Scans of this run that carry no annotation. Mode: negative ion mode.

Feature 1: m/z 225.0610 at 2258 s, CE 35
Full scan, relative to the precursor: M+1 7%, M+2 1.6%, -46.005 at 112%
178.9278|100

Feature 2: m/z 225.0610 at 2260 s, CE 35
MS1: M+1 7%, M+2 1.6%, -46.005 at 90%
178.9743|100

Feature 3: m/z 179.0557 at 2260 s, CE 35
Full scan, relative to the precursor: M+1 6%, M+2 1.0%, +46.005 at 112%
160.9956|100
89.0295|68
142.9521|66
118.9232|39
130.9770|19
113.0626|17
87.0764|15
101.1087|12
148.9951|10
70.9865|7
125.0679|5
159.1267|5
117.1503|3

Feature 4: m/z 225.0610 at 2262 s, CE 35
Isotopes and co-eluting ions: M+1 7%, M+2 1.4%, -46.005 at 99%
179.0360|100

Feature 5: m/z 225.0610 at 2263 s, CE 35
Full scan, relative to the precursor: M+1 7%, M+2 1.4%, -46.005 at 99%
179.0200|100

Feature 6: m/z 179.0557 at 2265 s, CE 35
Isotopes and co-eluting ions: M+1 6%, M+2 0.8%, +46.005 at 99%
161.1349|100
89.0012|84
143.0807|80
118.9642|43
130.9605|20
113.1286|17
87.0261|15
149.0020|15
101.1330|13
125.1327|6
106.9048|6
159.0185|5
141.1065|4
135.0891|3

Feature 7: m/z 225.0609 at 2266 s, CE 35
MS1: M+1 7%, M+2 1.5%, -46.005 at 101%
179.0401|100

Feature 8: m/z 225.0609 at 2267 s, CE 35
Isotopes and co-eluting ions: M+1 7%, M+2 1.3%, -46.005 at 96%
178.9780|100

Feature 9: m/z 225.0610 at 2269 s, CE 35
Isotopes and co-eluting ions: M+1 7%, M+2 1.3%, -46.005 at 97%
178.9773|100

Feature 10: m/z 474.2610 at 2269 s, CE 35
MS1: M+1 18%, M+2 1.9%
277.1781|100

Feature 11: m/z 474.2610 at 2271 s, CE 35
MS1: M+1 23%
277.2295|100

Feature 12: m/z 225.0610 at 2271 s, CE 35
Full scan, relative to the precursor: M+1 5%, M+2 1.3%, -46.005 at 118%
178.9208|100

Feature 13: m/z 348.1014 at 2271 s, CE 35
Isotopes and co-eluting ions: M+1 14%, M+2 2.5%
207.0646|100
304.0392|82

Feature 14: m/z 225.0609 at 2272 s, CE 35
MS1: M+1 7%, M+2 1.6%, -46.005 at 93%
178.9489|100

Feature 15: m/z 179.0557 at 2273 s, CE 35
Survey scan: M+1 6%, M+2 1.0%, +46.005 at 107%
161.1023|100
143.0685|75
89.0572|68
119.0412|47
131.0203|16
159.0715|13
148.9383|13
113.1241|12
87.0547|11
101.0773|11
124.9293|7
106.9795|6
117.0024|5
140.9661|3
135.0429|3

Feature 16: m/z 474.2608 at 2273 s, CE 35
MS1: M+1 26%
277.2342|100

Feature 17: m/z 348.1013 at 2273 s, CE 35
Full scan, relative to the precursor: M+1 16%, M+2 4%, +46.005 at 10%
207.0217|100
304.0684|84

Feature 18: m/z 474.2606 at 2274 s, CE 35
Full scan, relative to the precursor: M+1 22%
277.1943|100

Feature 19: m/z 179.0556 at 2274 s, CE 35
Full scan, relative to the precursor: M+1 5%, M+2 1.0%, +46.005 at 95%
161.0476|100
143.1348|55
88.9449|54
119.0403|34
131.0016|17
113.1453|15
148.9364|13
101.1342|10
87.1038|8
117.0393|6
71.0674|4
141.1508|3
107.1037|3

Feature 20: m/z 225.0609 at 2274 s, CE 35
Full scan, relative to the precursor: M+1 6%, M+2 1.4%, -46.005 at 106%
178.9632|100

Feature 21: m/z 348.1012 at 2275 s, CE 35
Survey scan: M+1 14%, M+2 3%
207.0520|100
304.0359|85

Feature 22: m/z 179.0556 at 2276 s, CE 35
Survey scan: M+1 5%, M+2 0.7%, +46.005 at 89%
161.0440|100
88.9712|64
142.9764|55
118.9698|35
131.0042|24
113.0655|19
149.0964|12
101.0853|10
87.0189|9
117.1454|7
124.9064|5
70.9572|5

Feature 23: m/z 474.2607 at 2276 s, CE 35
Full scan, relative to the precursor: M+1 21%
277.2168|100

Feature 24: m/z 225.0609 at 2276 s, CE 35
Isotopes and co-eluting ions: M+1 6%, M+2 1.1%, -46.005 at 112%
178.9649|100

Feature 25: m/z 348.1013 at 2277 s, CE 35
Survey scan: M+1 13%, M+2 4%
207.0615|100
304.0403|84

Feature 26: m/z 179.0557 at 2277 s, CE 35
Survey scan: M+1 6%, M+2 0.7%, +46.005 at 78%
160.9708|100
142.9919|79
88.9749|65
118.9954|35
113.0631|17
131.0675|17
87.0814|15
148.9737|12
101.0630|12
125.0973|7
159.0841|5
107.0852|4

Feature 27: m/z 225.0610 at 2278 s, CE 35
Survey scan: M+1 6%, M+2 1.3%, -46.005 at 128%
178.9297|100

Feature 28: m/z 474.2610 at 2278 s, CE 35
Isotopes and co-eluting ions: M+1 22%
277.2287|100

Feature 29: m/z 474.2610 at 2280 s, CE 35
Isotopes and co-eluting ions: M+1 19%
277.2017|100

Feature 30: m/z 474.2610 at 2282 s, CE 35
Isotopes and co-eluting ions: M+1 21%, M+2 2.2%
277.2495|100

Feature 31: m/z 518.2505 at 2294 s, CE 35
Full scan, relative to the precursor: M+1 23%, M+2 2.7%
431.1100|100
153.0812|11

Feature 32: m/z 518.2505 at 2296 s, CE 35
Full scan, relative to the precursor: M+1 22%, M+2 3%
431.1658|100
153.0232|11

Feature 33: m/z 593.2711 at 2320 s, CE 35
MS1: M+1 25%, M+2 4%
315.1116|100
241.0115|54
277.1939|30
223.0291|30
333.1615|9

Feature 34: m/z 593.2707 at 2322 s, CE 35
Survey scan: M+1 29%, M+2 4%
315.0483|100
240.9499|57
223.0271|31
277.3097|25
333.1714|9

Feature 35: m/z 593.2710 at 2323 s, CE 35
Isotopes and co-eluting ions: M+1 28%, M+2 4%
315.0687|100
241.0316|61
223.0214|36
277.2133|31
333.2146|9

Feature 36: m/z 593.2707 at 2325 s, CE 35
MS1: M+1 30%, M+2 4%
315.0354|100
241.0163|62
222.9820|33
277.1732|28
333.1036|11
412.9966|4

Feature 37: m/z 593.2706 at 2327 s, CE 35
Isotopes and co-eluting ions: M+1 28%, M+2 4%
315.0925|100
241.0661|62
223.1120|28
277.2997|27
333.1080|10
413.1710|3
259.0903|3

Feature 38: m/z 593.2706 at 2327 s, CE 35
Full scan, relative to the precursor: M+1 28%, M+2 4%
315.0277|100
241.0560|60
316.1216|36
223.0015|34
277.2524|21
278.3035|21
242.0316|13
333.0665|10
224.0867|7
334.2454|4
259.0841|4

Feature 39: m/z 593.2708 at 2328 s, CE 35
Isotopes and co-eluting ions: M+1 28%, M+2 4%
315.0405|100
240.9773|62
223.0049|35
277.2995|30
333.1263|13
259.1384|3

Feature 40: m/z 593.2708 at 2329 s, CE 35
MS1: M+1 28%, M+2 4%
315.0926|100
241.0135|68
222.9881|39
316.1377|29
277.2702|19
278.2476|18
242.0579|13
333.0718|13
224.1279|7
334.0657|3

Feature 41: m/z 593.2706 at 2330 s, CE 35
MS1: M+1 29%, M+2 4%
315.0477|100
241.0104|56
222.9971|31
277.2520|29
333.0818|11

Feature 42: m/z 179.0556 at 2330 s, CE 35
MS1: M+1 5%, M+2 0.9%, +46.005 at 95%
160.9389|100
89.0345|65
143.0645|61
118.9136|39
130.8872|17
112.9715|17
101.0378|14
87.0741|12
149.1180|11
117.0507|8
125.0545|4
71.0128|3

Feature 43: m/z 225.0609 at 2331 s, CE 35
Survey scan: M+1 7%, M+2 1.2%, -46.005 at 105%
178.9247|100

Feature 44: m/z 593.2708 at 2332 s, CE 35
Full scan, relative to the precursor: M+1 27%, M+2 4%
315.1127|100
240.9963|68
277.3052|35
222.9594|33
333.0714|12
413.0352|3
259.0568|3

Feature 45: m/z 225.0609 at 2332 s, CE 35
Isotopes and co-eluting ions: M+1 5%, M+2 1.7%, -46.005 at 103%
178.9664|100

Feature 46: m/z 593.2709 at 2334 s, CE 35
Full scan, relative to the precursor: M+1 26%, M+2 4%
315.0144|100
241.0907|60
277.2904|30
223.0434|29
333.0457|11
259.0181|5

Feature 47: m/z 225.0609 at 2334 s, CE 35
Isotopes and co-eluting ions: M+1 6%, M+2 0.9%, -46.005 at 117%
179.0125|100

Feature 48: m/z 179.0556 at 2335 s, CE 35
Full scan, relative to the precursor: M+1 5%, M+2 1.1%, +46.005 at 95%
160.9983|100
142.9576|76
89.0633|72
118.9701|37
130.9805|21
113.0633|18
87.0851|11
101.0522|11
149.0643|9
71.1024|8
159.0743|7
117.0266|4
124.9925|4

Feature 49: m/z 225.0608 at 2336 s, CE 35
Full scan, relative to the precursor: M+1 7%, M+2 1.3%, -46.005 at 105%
178.9601|100

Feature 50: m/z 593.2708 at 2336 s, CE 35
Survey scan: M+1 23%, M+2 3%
315.0382|100
241.0712|63
222.9580|32
277.2852|26
333.1140|11
259.0472|3

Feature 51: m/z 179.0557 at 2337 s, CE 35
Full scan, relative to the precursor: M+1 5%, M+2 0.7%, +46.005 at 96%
160.9230|100
143.0216|62
88.9678|58
118.9223|40
131.0033|15
101.0087|13
87.0005|10
113.0738|10
149.0383|10
158.9579|8
71.0692|6
125.0706|5
135.0662|4
117.0352|4

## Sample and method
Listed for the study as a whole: Jatropha curcas, blank sample
Acquired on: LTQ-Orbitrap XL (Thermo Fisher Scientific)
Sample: tissue: fruit; organism: Jatropha curcas; dev stage: stage 3
Data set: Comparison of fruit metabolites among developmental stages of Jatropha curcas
